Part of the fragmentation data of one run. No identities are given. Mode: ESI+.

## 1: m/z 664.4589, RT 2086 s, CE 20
strong (>30%): 663.4593

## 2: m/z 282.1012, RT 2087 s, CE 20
strong (>30%): 73.0284 282.0991

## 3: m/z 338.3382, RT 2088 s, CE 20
strong (>30%): 338.3399 90.0554

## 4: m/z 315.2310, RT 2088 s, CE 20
strong (>30%): 91.0542 315.2336 149.0234

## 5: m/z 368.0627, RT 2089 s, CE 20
strong (>30%): 118.0854 72.0805

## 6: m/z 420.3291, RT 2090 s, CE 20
strong (>30%): 171.1371

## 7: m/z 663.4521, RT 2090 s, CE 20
strong (>30%): 663.4550

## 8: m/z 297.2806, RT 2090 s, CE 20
strong (>30%): 87.0442

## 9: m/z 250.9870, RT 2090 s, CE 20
strong (>30%): 223.9755 241.9867 196.9649 250.9876

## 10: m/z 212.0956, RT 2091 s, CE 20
strong (>30%): 212.0938 168.0751

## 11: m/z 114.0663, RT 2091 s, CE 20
strong (>30%): 70.0645 114.0660

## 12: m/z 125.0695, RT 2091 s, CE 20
strong (>30%): 125.0708 84.0444

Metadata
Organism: Homo sapiens
Mass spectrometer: Bruker Impact II QqTOF
Preparation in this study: Serum extracted with methanol and methyl tert-butyl ether, polar phase reconstituted in acetonitrile/water; HILIC (SeQuant ZIC-pHILIC) LC-MS/MS on Bruker Impact II QqTOF, data-dependent acquisition, positive mode.
Run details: method: HILIC; SeQuant ZIC-pHILIC Column; Bruker Impact II QqTOF; clinical group: compensated NAFLD-related cirrhosis; material: serum; chromatography: HILIC; SeQuant ZIC-pHILIC Column
Project: Cirrhosis-related metabolomics study
Accession: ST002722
